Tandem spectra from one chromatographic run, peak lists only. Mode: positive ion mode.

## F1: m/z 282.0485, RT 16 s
{"mz": [104.107,105.111,120.966,150.078,185.042,195.003,221.018,222.023,265.008,282.050],
 "intensity": [3,4,6,100,3,14,4,3,5,25]}

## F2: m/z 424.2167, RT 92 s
{"mz": [54.931,70.066,102.091,109.110,225.744,279.129,310.016,358.863,362.186,424.216],
 "intensity": [5,12,12,5,6,7,7,7,7,100]}

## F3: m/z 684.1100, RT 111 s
{"mz": [59.893,92.075,97.028,131.957,143.101,152.057,171.033,227.032,550.200,576.407],
 "intensity": [4,5,30,5,6,100,5,20,6,6]}

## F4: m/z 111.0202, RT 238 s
{"mz": [55.055,69.070,69.934,70.066,70.942,70.958,77.999,78.999,83.061,87.004,88.004,88.952,88.969,89.002,97.010,98.007,105.003],
 "intensity": [3,2,5,3,46,14,7,3,4,31,100,15,4,20,45,10,2]}

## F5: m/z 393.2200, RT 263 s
{"mz": [52.045,56.075,81.987,193.085,303.194,331.188,357.203,375.216,393.225],
 "intensity": [4,3,4,4,5,7,25,35,100]}

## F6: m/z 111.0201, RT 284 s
{"mz": [70.942,70.958,72.937,77.999,78.999,79.018,83.061,87.004,88.004,88.952,89.002,96.009,97.010,98.007],
 "intensity": [25,5,3,8,3,3,3,33,100,10,25,4,38,5]}

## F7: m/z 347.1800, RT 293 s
{"mz": [136.062,223.094,239.077,261.146,347.183],
 "intensity": [3,5,3,37,100]}

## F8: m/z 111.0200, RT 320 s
{"mz": [70.942,70.958,77.999,78.999,87.004,88.004,88.953,89.002,96.009,97.010,98.007],
 "intensity": [11,3,8,5,31,100,3,22,2,33,9]}

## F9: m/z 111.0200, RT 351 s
{"mz": [70.942,70.958,77.999,78.999,87.004,88.004,89.002,97.010,98.007],
 "intensity": [5,2,4,5,18,100,23,32,8]}

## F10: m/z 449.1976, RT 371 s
{"mz": [56.965,136.931,154.942,160.803,172.952,190.963,192.785,192.958,210.968,228.978,246.989,313.206,321.297,393.168,431.189,449.198],
 "intensity": [2,29,52,3,55,15,3,6,36,25,5,6,3,5,13,100]}

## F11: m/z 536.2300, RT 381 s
{"mz": [104.107,169.825,181.052,185.947,195.068,195.947,209.084,213.941,215.957,228.941,243.739,269.967,271.983,321.001,335.021,449.202,475.176,536.231],
 "intensity": [16,4,9,7,5,5,4,40,72,41,4,7,100,4,5,7,24,8]}

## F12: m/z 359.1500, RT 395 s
{"mz": [117.960,131.000,140.985,143.001,157.016,174.990,177.021,182.995,185.011,189.006,199.027,201.006,203.022,209.011,317.209,341.179,342.185,359.152],
 "intensity": [16,12,19,8,7,27,8,8,30,32,8,13,23,7,13,100,15,42]}

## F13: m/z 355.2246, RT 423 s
{"mz": [51.938,95.016,98.097,113.963,131.089,258.860,262.767,274.900,308.293,355.224],
 "intensity": [4,10,5,6,6,5,5,5,7,100]}

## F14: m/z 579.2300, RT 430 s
{"mz": [65.012,104.107,179.917,187.917,205.927,212.948,226.940,227.936,239.935,256.938,283.962,294.953,312.964,386.057],
 "intensity": [5,5,6,25,8,9,8,19,22,100,31,22,30,5]}

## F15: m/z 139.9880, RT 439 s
{"mz": [56.965,57.935,74.097,98.961,98.984,116.972,139.988],
 "intensity": [3,17,5,10,2,100,5]}

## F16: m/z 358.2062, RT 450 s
{"mz": [56.965,60.045,102.055,120.066,317.179,318.183,335.189],
 "intensity": [2,3,2,12,100,9,12]}

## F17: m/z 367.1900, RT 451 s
{"mz": [116.972,116.984,131.000,143.000,145.016,158.995,170.995,173.011,174.990,177.006,181.053,185.011,187.027,189.006,203.022,285.136,303.146,321.157],
 "intensity": [35,20,15,14,20,34,16,58,58,27,15,13,16,57,17,21,100,50]}

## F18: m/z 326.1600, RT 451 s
{"mz": [116.972,116.985,131.000,140.001,143.000,145.016,156.980,158.996,170.995,173.010,174.990,177.006,189.006,199.028,203.021,261.896,303.146,321.158],
 "intensity": [68,33,30,12,10,31,10,40,17,60,100,44,69,11,11,27,34,26]}

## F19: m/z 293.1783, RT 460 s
{"mz": [56.965,71.952,109.101,128.987,269.084,293.178],
 "intensity": [21,3,2,2,2,100]}

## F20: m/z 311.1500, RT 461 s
{"mz": [131.000,140.984,143.000,145.016,153.021,157.016,167.036,170.995,171.031,174.990,181.052,185.011,189.006,195.067,199.026,203.021,209.083,293.227],
 "intensity": [30,12,19,10,13,14,11,24,10,54,12,45,100,11,24,39,11,15]}

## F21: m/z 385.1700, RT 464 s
{"mz": [131.000,140.985,143.001,157.016,167.000,170.995,174.990,185.011,189.006,191.000,197.011,209.011,211.027,215.019,223.027,237.042,275.058,385.168],
 "intensity": [19,43,23,13,15,24,40,28,91,17,14,20,20,15,19,12,13,100]}

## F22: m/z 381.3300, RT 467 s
{"mz": [53.922,90.915,95.036,114.955,129.048,131.027,134.956,145.043,282.178,381.330],
 "intensity": [3,3,3,3,19,3,3,21,4,100]}

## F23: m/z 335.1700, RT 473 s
{"mz": [55.935,67.055,70.958,72.938,81.070,90.948,128.963,185.010,189.005,215.053,237.057,255.066,281.100,283.114,329.121,331.135,333.151,335.167],
 "intensity": [4,1,3,7,1,4,1,1,1,1,5,4,2,5,2,12,30,100]}

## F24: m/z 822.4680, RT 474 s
{"mz": [55.016,62.982,86.097,88.998,104.034,146.982,162.907,170.095,172.098,184.074,327.227,430.179,444.158],
 "intensity": [3,6,5,32,4,7,9,5,4,10,100,7,6]}

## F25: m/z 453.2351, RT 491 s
{"mz": [62.982,124.938,124.946,141.169,156.964,196.995,321.300,421.210,422.209,453.235],
 "intensity": [50,34,5,5,39,7,5,87,6,100]}

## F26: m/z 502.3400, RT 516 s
{"mz": [71.892,105.895,159.016,163.028,179.169,240.215,248.928,264.269,345.162,401.225,402.229,457.285],
 "intensity": [5,6,6,6,6,6,6,36,34,100,8,44]}

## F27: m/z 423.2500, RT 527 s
{"mz": [116.972,131.000,145.016,158.995,167.037,170.995,173.011,174.990,177.006,181.052,185.011,187.027,189.006,191.022,203.021,341.198,359.210,377.220],
 "intensity": [35,14,30,37,14,24,55,80,32,27,34,36,100,13,39,69,91,37]}

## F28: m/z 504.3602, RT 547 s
{"mz": [65.903,73.960,86.096,150.100,235.052,291.113,293.039,347.178,403.240,459.301,504.353],
 "intensity": [5,5,8,5,35,43,6,100,48,23,7]}

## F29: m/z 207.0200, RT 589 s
{"mz": [115.964,116.972,133.975,156.991,165.991,184.002],
 "intensity": [100,2,22,5,7,10]}

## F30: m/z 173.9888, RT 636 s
{"mz": [87.977,132.081],
 "intensity": [29,100]}

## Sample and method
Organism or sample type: Mus musculus
Acquired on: Q Exactive
Preparation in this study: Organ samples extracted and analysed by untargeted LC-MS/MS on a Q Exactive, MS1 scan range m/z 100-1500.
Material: spleen
Sex: female
Data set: ABX 3D Mouse Plates 22-28
Repository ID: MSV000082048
